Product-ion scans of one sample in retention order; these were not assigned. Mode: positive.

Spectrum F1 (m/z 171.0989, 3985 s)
#Peak m/z;Height [%]
52.941;65.4
53.947;59.1
57.069;21.0
69.042;23.5
81.110;23.3
93.974;98.3
94.977;59.9
95.082;29.7
97.939;100.0
98.934;25.6

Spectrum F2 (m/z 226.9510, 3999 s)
#Peak m/z;Height [%]
83.087;11.3
90.976;100.0
137.008;5.9
167.019;12.5

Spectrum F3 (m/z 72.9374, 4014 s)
#Peak m/z;Height [%]
42.035;24.5
42.999;15.2
43.018;30.0
43.054;7.2
44.050;14.1
44.166;2.0
44.996;7.9
45.034;18.0
45.052;18.3
55.648;1.9
55.935;26.1
72.937;100.0

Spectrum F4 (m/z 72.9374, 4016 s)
#Peak m/z;Height [%]
41.013;16.1
41.038;4.3
43.018;55.5
44.050;100.0
45.016;16.2
45.034;49.6
53.039;24.0
55.935;26.5
56.050;26.5
57.057;16.1
72.937;93.5

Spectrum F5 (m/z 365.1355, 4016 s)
#Peak m/z;Height [%]
95.082;10.8
97.024;13.4
163.069;5.6
169.059;9.7
173.053;4.1
176.027;13.0
249.136;12.8
253.039;8.4
262.218;3.1
269.204;4.7
319.795;6.3
347.138;12.7
362.676;2.8
365.137;100.0

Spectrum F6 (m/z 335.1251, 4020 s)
#Peak m/z;Height [%]
88.979;3.9
90.975;10.3
91.007;0.6
95.084;7.0
151.110;7.1
159.115;3.4
171.092;9.5
215.132;3.1
258.993;8.4
263.159;7.7
303.220;8.9
317.204;5.2
335.127;100.0

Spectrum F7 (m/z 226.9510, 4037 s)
#Peak m/z;Height [%]
90.976;100.0
143.082;4.2
167.021;13.4
197.030;12.2

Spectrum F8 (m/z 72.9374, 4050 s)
#Peak m/z;Height [%]
42.034;9.8
43.018;23.0
44.013;14.0
44.050;41.3
44.998;15.1
45.016;10.8
45.034;70.3
55.933;22.3
55.945;8.7
57.059;8.2
58.024;11.0
58.040;14.8
71.062;14.3
72.937;100.0

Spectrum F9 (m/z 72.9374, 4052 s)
#Peak m/z;Height [%]
43.038;21.4
45.034;100.0
45.053;26.3
46.225;7.2
55.935;71.6
56.156;9.4
72.937;60.7

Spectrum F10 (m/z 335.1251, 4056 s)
#Peak m/z;Height [%]
71.086;15.6
154.986;6.0
200.805;3.7
215.086;14.3
222.897;3.0
227.103;6.9
259.001;0.8
266.840;0.7
288.988;3.0
303.234;5.7
305.029;7.5
335.126;100.0

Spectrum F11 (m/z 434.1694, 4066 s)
#Peak m/z;Height [%]
72.088;4.7
163.060;28.0
237.078;100.0
238.080;13.5

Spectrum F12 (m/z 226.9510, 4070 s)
#Peak m/z;Height [%]
46.988;8.7
90.976;100.0
96.078;12.5
106.979;5.9
106.996;14.8
136.861;9.6
167.019;6.3
195.094;4.5

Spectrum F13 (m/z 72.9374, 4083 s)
#Peak m/z;Height [%]
41.038;9.0
43.018;32.4
43.054;8.4
44.050;23.0
45.034;100.0
55.934;44.2
72.937;69.5

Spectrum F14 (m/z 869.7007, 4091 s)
#Peak m/z;Height [%]
81.070;3.1
150.132;2.9
167.799;0.5
336.918;1.3
489.985;0.5
537.544;2.0
572.455;0.5
600.504;1.0
613.381;4.4
770.803;0.7
827.949;0.6
869.698;100.0

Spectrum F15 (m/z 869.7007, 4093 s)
#Peak m/z;Height [%]
46.066;1.0
60.994;1.6
189.166;0.9
322.941;1.8
572.472;4.0
598.492;1.8
607.564;4.8
644.851;1.1
802.526;3.3
834.678;0.8
852.705;1.0
856.052;0.9
864.763;0.8
869.696;100.0

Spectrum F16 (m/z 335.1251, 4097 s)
#Peak m/z;Height [%]
46.066;10.0
90.977;29.7
91.053;10.0
121.099;10.1
167.063;3.9
198.975;2.5
226.892;6.4
247.195;4.4
303.138;9.7
303.218;3.6
309.252;6.3
335.122;100.0

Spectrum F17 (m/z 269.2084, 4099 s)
#Peak m/z;Height [%]
61.040;16.8
64.978;31.1
83.086;100.0
115.953;24.6
121.098;22.6
129.054;25.9
135.077;37.6
135.114;35.0
139.108;12.3

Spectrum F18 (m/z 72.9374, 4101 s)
#Peak m/z;Height [%]
41.037;18.9
44.014;31.6
44.050;27.1
45.034;20.2
55.935;76.9
57.058;13.5
60.182;28.1
72.937;100.0

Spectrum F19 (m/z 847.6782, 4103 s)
#Peak m/z;Height [%]
157.915;2.7
158.965;1.6
362.921;3.4
549.484;38.9
575.509;16.0
577.516;23.5
603.526;3.6
780.520;2.9
847.676;100.0

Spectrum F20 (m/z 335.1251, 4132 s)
#Peak m/z;Height [%]
44.025;12.2
83.086;47.2
90.974;26.2
91.054;56.7
204.942;26.6
212.876;32.3
216.793;6.2
219.164;7.3
257.188;54.2
258.991;57.3
259.975;19.6
303.059;3.8
307.775;13.2
335.125;100.0

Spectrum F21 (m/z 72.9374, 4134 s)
#Peak m/z;Height [%]
41.039;19.9
43.018;32.3
45.034;26.6
55.935;86.2
72.938;100.0

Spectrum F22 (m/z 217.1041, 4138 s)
#Peak m/z;Height [%]
51.941;14.2
55.934;39.2
55.951;5.5
80.948;30.7
84.938;39.5
105.066;9.3
126.914;48.9
154.941;63.5
156.868;24.6
167.860;36.4
170.933;19.8
171.857;41.1
184.863;40.4
217.104;100.0

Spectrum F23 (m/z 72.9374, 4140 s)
#Peak m/z;Height [%]
43.018;32.4
44.050;37.5
45.034;79.1
55.935;88.8
56.046;4.8
72.937;100.0

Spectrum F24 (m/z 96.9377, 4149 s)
#Peak m/z;Height [%]
43.017;75.7
56.051;44.1
68.979;17.6
78.042;100.0

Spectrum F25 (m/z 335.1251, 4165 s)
#Peak m/z;Height [%]
47.068;14.1
85.100;29.5
102.045;12.1
142.089;8.3
159.079;12.2
204.862;7.7
228.261;10.3
228.908;14.9
239.105;7.6
258.990;18.4
267.001;10.8
284.899;4.7
303.231;42.1
335.126;100.0

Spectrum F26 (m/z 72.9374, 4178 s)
#Peak m/z;Height [%]
41.040;9.1
43.000;10.0
43.038;40.5
45.033;4.1
45.054;19.9
55.935;100.0
58.066;11.5
72.937;39.9

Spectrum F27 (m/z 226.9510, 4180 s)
#Peak m/z;Height [%]
57.070;5.4
79.053;11.2
90.937;5.1
90.977;100.0
144.136;4.9
148.016;6.8
152.986;9.2
167.019;30.4

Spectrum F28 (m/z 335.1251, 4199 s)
#Peak m/z;Height [%]
64.978;9.1
100.108;10.8
133.087;4.2
222.986;2.2
245.991;10.3
258.993;7.6
299.209;26.1
335.126;100.0

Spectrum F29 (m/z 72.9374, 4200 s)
#Peak m/z;Height [%]
41.039;24.6
43.019;24.6
43.801;4.1
44.013;16.9
44.050;87.9
45.034;92.0
55.935;68.6
56.049;14.3
56.265;7.0
72.937;100.0

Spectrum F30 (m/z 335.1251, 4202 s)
#Peak m/z;Height [%]
43.054;20.3
64.977;23.5
91.021;3.9
162.989;11.2
201.165;1.4
233.065;10.1
256.996;8.4
335.125;100.0

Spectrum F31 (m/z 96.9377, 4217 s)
#Peak m/z;Height [%]
55.945;100.0
68.982;59.3
69.042;6.3

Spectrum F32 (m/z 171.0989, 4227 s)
#Peak m/z;Height [%]
53.947;14.3
55.056;8.5
66.944;50.3
96.938;73.8
97.938;100.0
126.879;8.8
143.086;21.3

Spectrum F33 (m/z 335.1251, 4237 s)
#Peak m/z;Height [%]
64.978;4.6
74.097;3.7
90.973;7.0
189.147;3.3
205.086;6.9
219.227;9.8
247.202;5.1
248.114;6.5
335.126;100.0

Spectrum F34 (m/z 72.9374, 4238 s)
#Peak m/z;Height [%]
41.038;24.0
42.033;21.5
43.017;19.2
43.456;2.8
44.050;36.0
45.034;68.1
55.934;47.1
70.064;24.4
72.937;100.0

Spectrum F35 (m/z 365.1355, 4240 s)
#Peak m/z;Height [%]
95.085;3.6
141.091;5.9
185.038;2.4
192.999;3.8
203.054;3.3
221.045;4.4
228.858;10.1
228.899;7.1
228.952;3.0
237.047;15.4
252.257;6.8
283.113;10.0
347.113;5.1
365.134;100.0

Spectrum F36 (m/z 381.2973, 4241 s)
#Peak m/z;Height [%]
61.039;31.7
64.978;55.5
102.125;27.1
145.046;24.5
195.987;80.6
319.120;44.8
323.185;69.5
335.180;27.4
349.233;100.0

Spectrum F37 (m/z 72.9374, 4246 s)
#Peak m/z;Height [%]
41.038;15.4
42.033;10.4
44.050;59.2
45.035;15.1
45.056;13.3
55.934;100.0
57.056;4.9
72.938;65.4

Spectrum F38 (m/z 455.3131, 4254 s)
#Peak m/z;Height [%]
200.792;5.3
291.844;1.4
315.151;2.1
318.782;3.0
319.792;5.4
323.171;2.6
329.165;8.8
363.797;4.2
370.864;2.8
382.182;2.3
409.811;1.2
410.293;1.0
410.778;7.1
455.312;100.0

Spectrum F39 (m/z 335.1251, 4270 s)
#Peak m/z;Height [%]
71.049;14.2
92.057;3.6
109.099;5.8
154.989;10.3
175.073;2.3
221.933;4.0
258.994;4.1
288.077;8.1
289.176;10.8
291.154;4.3
293.133;12.0
293.169;2.1
303.185;2.8
335.123;100.0

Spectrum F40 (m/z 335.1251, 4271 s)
#Peak m/z;Height [%]
62.981;13.7
64.976;21.6
85.102;25.8
90.977;15.4
125.096;18.4
158.987;9.3
197.077;30.2
251.077;10.0
258.993;70.4
260.947;16.9
266.991;10.1
303.119;17.9
303.231;10.2
335.124;100.0

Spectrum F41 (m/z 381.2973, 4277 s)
#Peak m/z;Height [%]
58.068;30.1
64.978;100.0
76.997;17.6
121.098;90.0
146.911;49.4
176.920;24.4
200.074;44.9
203.015;16.9
205.083;28.9
272.881;93.8
296.220;42.8
304.213;23.2
309.144;31.5
349.230;20.5

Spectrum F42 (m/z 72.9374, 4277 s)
#Peak m/z;Height [%]
41.039;20.2
41.967;22.2
43.034;5.7
44.050;36.2
45.034;44.9
46.065;21.9
55.935;100.0
57.046;9.6
58.061;7.7
72.937;77.6

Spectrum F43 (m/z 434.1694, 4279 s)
#Peak m/z;Height [%]
58.073;5.2
71.086;4.5
90.976;5.7
163.059;20.6
237.078;100.0
238.076;12.7
385.112;4.5

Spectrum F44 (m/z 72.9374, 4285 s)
#Peak m/z;Height [%]
43.056;5.1
44.014;22.5
44.050;58.8
45.015;21.4
45.033;33.1
45.047;25.9
45.654;8.2
46.064;12.3
55.053;6.5
55.935;100.0
56.941;13.6
57.058;32.1
72.937;92.0

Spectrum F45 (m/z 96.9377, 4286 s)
#Peak m/z;Height [%]
43.019;70.0
52.948;50.5
55.056;33.9
55.945;61.4
68.981;100.0

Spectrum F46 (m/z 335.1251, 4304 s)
#Peak m/z;Height [%]
70.074;16.9
88.977;8.0
101.116;16.4
115.945;9.0
133.086;17.7
144.990;8.6
188.152;31.7
201.092;8.6
222.941;7.4
224.897;9.2
245.799;11.2
257.091;20.8
274.089;11.6
335.124;100.0

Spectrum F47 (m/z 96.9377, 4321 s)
#Peak m/z;Height [%]
54.938;7.1
55.945;100.0
64.983;38.8
68.982;83.2
69.014;4.4
81.049;80.4
82.039;42.7

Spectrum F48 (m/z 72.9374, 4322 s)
#Peak m/z;Height [%]
42.035;17.6
43.018;21.2
44.050;8.9
44.979;7.4
45.033;45.8
45.052;31.8
46.064;4.2
55.934;72.2
72.937;100.0

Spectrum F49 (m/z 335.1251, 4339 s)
#Peak m/z;Height [%]
90.976;20.8
93.068;33.5
149.092;17.0
158.960;23.7
159.096;28.1
180.132;24.0
189.161;7.7
216.854;8.6
230.901;21.6
245.022;36.2
335.122;100.0

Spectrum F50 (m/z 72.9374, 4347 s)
#Peak m/z;Height [%]
41.039;5.3
43.018;10.1
43.054;4.6
44.048;15.1
45.035;70.0
55.935;78.7
72.937;100.0

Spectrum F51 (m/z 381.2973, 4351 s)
#Peak m/z;Height [%]
71.085;13.4
90.977;68.2
98.986;22.7
111.114;57.1
151.065;3.7
158.962;35.5
247.234;11.2
249.096;2.9
267.057;12.6
267.134;3.7
282.776;54.2
313.192;22.4
381.302;100.0

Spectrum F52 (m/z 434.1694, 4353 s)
#Peak m/z;Height [%]
163.059;21.3
237.079;100.0
238.080;11.4
281.053;4.4
341.028;4.2
385.117;5.5

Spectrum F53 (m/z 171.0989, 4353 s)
#Peak m/z;Height [%]
50.954;50.6
53.949;28.6
84.937;16.9
85.049;10.3
93.974;14.5
94.977;27.8
96.935;5.5
97.938;100.0
98.942;5.9
129.958;38.0
140.895;24.4
150.979;22.3

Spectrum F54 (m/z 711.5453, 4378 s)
#Peak m/z;Height [%]
74.096;30.9
90.976;5.3
159.963;4.5
216.920;2.4
226.947;8.9
245.886;9.2
343.226;10.8
440.855;7.3
508.352;2.7
508.868;3.6
512.933;3.6
535.456;4.4
701.708;15.4
711.549;100.0

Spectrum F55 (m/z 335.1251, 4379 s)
#Peak m/z;Height [%]
64.976;23.2
88.977;13.5
103.011;6.2
189.914;4.4
200.142;14.6
216.128;12.2
237.109;13.0
248.783;13.6
256.868;7.3
257.186;10.6
275.085;7.2
303.165;8.7
303.231;42.9
335.124;100.0

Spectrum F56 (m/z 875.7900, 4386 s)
#Peak m/z;Height [%]
153.125;10.8
263.235;18.5
264.236;7.9
314.272;9.4
575.502;36.9
576.502;80.0
577.514;49.7
578.519;50.6
579.523;15.7
601.516;25.8
602.519;72.1
603.520;7.6
604.533;9.7
875.784;100.0

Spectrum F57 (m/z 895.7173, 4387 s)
#Peak m/z;Height [%]
69.045;1.2
144.986;2.2
269.223;1.3
472.901;1.8
574.493;1.2
599.502;1.7
600.499;3.5
623.497;4.0
624.499;1.8
624.533;1.0
650.520;0.9
679.434;1.0
756.095;1.1
895.715;100.0

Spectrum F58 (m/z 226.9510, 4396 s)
#Peak m/z;Height [%]
73.065;5.7
90.977;100.0
137.008;4.9
167.019;29.0
197.034;11.8

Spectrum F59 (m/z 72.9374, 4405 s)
#Peak m/z;Height [%]
42.035;29.7
43.019;8.0
44.050;25.2
45.035;61.3
45.054;36.1
55.935;34.8
57.058;11.8
70.064;3.9
72.937;100.0

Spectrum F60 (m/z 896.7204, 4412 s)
#Peak m/z;Height [%]
119.051;2.5
226.952;2.6
296.207;0.8
343.325;0.7
556.815;2.2
601.504;1.9
614.477;1.9
624.839;0.8
625.495;0.7
692.866;1.5
716.117;1.5
828.811;0.7
828.861;0.7
896.718;100.0

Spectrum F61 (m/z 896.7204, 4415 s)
#Peak m/z;Height [%]
216.918;1.0
340.959;1.4
362.272;1.3
420.877;1.1
556.879;2.9
616.483;1.1
624.866;1.2
658.034;0.9
683.077;1.3
692.819;1.3
692.856;1.2
743.763;1.2
760.822;1.6
896.719;100.0

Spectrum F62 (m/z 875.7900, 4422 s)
#Peak m/z;Height [%]
263.234;9.5
264.235;7.5
575.503;47.5
576.506;91.4
577.517;55.3
578.521;74.5
579.526;9.7
601.515;46.1
602.522;87.5
602.598;4.5
603.530;7.9
840.758;4.4
858.764;15.0
875.787;100.0

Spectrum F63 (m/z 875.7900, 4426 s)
#Peak m/z;Height [%]
69.070;4.6
263.236;8.8
264.235;7.1
575.503;30.7
576.505;79.2
577.517;39.4
578.520;75.7
579.523;7.4
601.517;44.2
602.521;100.0
858.760;10.9
875.787;91.8

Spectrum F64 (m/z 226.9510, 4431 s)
#Peak m/z;Height [%]
61.039;8.4
69.068;4.5
83.085;5.4
90.977;100.0
98.937;14.9
134.995;4.4
167.017;17.1
167.104;7.8

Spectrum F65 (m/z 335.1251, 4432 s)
#Peak m/z;Height [%]
64.977;24.5
90.977;18.2
196.878;13.2
223.859;38.8
228.908;20.1
247.164;52.6
255.025;8.0
258.995;21.0
275.135;39.0
302.137;25.3
303.134;29.1
303.173;3.4
315.191;35.6
335.124;100.0

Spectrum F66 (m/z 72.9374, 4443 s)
#Peak m/z;Height [%]
41.038;11.2
43.019;14.6
44.049;12.2
45.034;100.0
45.504;4.2
55.934;59.2
72.936;55.1

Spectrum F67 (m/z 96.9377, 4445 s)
#Peak m/z;Height [%]
55.945;100.0
70.063;28.4
81.936;49.1
81.957;5.3
82.050;28.2

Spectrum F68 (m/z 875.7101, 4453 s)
#Peak m/z;Height [%]
67.055;1.5
263.238;3.1
575.498;8.9
576.506;18.4
577.515;15.5
578.519;18.2
579.515;2.2
595.471;2.3
601.517;8.8
602.521;26.5
603.526;1.5
621.480;2.1
858.764;2.8
875.708;100.0

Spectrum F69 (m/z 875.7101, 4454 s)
#Peak m/z;Height [%]
141.126;1.3
172.909;1.2
216.917;1.1
263.238;3.3
575.501;10.3
576.507;21.4
577.519;12.5
578.521;19.2
599.499;1.3
601.517;7.4
602.519;16.5
621.486;1.1
858.761;3.0
875.709;100.0

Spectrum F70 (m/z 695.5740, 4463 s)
#Peak m/z;Height [%]
46.066;2.2
109.099;3.3
197.071;2.8
327.230;16.0
336.915;0.9
359.188;1.0
491.859;1.7
558.999;0.8
601.114;1.6
629.037;2.3
631.888;3.3
659.318;1.3
691.965;0.9
695.573;100.0

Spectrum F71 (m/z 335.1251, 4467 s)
#Peak m/z;Height [%]
67.055;26.1
90.976;7.9
97.103;11.8
109.100;17.1
201.098;5.8
223.110;11.0
243.244;22.5
245.877;7.9
289.780;14.3
303.154;12.2
303.193;8.1
303.230;13.9
305.033;16.2
335.125;100.0

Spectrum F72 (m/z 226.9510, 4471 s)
#Peak m/z;Height [%]
90.977;100.0
135.091;14.9
167.018;7.2
167.859;4.8
182.105;5.2
196.070;8.8
197.027;12.3

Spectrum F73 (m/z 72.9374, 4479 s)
#Peak m/z;Height [%]
41.039;14.6
43.017;7.7
44.050;67.6
45.034;100.0
55.935;40.5
57.054;15.1
72.936;72.9

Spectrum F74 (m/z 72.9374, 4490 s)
#Peak m/z;Height [%]
41.039;12.5
42.008;5.5
42.033;14.6
43.000;6.7
44.049;36.1
44.167;5.1
45.034;22.8
46.066;5.4
55.935;53.8
56.049;11.7
72.938;100.0

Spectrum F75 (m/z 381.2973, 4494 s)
#Peak m/z;Height [%]
82.944;3.8
143.080;25.5
158.964;13.1
205.156;20.0
208.120;28.0
251.128;26.8
270.905;10.5
291.783;18.2
316.145;1.5
316.164;2.8
321.161;13.7
348.960;6.1
381.299;100.0

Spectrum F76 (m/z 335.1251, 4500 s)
#Peak m/z;Height [%]
64.978;4.1
85.099;18.2
89.059;7.9
90.974;13.2
91.056;14.2
191.013;8.2
193.077;8.5
196.873;1.3
241.056;4.4
244.991;3.1
247.167;8.9
258.986;11.1
333.147;4.5
335.124;100.0

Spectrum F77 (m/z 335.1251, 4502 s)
#Peak m/z;Height [%]
124.077;9.4
201.857;1.4
231.087;7.3
247.163;14.4
258.994;13.0
259.034;2.3
267.060;4.9
271.093;6.8
317.239;12.9
335.124;100.0

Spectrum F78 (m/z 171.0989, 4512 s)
#Peak m/z;Height [%]
43.054;20.9
53.947;11.1
70.980;8.2
92.965;6.5
93.972;5.6
94.941;16.9
94.974;21.6
96.941;11.8
97.939;100.0
105.069;11.2
109.970;12.0
120.936;21.5
137.963;5.7
140.994;11.6

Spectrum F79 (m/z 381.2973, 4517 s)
#Peak m/z;Height [%]
46.065;24.0
64.977;22.5
90.977;36.8
91.002;2.7
202.123;2.7
202.915;7.2
230.066;5.6
318.962;12.6
349.265;8.1
350.230;16.3
363.113;7.6
363.242;13.4
363.405;10.7
381.298;100.0

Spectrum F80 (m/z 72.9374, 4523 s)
#Peak m/z;Height [%]
41.039;10.7
43.018;40.9
44.050;10.9
45.034;68.3
55.935;83.4
70.066;22.8
72.938;100.0

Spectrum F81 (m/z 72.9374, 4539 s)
#Peak m/z;Height [%]
43.000;16.9
43.054;13.0
44.049;6.8
45.033;46.8
45.279;2.5
55.934;45.1
58.042;5.2
72.937;100.0

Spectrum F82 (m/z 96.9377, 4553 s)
#Peak m/z;Height [%]
54.938;100.0
55.946;36.0
64.978;14.8
65.039;76.9
65.069;6.4
68.983;53.0

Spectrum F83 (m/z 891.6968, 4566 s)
#Peak m/z;Height [%]
200.949;0.5
293.003;1.4
501.390;1.3
507.122;1.6
653.498;1.1
688.740;1.6
754.986;0.6
845.840;2.9
865.065;4.0
874.676;0.6
891.684;100.0

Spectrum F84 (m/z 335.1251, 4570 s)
#Peak m/z;Height [%]
90.977;30.5
91.017;1.2
125.095;4.0
168.886;13.6
219.871;11.2
235.038;23.7
258.989;4.0
267.083;5.9
288.324;1.4
303.221;5.2
305.029;8.3
335.125;100.0

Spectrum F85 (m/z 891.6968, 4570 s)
#Peak m/z;Height [%]
64.978;24.8
69.069;33.0
90.977;55.7
226.950;100.0
378.913;47.4
552.812;39.5
687.836;12.6
730.298;14.5
824.392;11.8

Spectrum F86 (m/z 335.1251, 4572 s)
#Peak m/z;Height [%]
64.978;5.8
91.050;3.2
100.113;31.9
102.126;25.0
121.100;48.2
123.119;22.5
198.969;12.9
219.175;3.7
228.913;2.8
279.070;4.5
283.781;10.6
291.151;2.7
303.118;6.7
335.127;100.0

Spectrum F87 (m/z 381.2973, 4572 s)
#Peak m/z;Height [%]
80.947;4.4
90.977;57.5
136.966;9.3
138.026;3.3
179.140;13.6
266.919;11.1
313.903;17.1
335.108;30.6
349.194;16.0
361.124;30.1
381.294;100.0

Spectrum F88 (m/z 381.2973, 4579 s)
#Peak m/z;Height [%]
71.083;32.0
83.011;48.4
85.063;30.0
89.059;51.9
90.978;31.7
133.084;71.9
146.909;63.1
171.040;24.3
261.106;49.3
261.138;7.8
264.267;18.7
339.175;5.8
349.122;11.5
350.111;100.0

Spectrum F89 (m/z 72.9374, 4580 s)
#Peak m/z;Height [%]
41.038;17.0
43.038;21.4
44.049;22.2
45.034;86.4
45.053;35.6
45.372;4.0
46.065;32.9
55.935;100.0
57.053;26.8
72.937;85.4

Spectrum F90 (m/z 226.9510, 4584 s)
#Peak m/z;Height [%]
72.938;4.8
90.977;100.0
137.009;14.6
167.018;11.5

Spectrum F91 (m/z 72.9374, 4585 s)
#Peak m/z;Height [%]
42.034;12.5
43.019;6.0
44.050;63.6
45.033;32.9
45.052;13.2
55.934;92.4
56.049;17.1
72.937;100.0

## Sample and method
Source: Homo sapiens
Mass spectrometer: 6545 Q-TOF LC/MS
Study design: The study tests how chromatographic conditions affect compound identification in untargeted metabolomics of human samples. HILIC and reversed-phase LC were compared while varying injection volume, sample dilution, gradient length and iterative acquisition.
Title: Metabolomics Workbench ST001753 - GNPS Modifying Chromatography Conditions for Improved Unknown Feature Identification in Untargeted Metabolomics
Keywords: GNPS
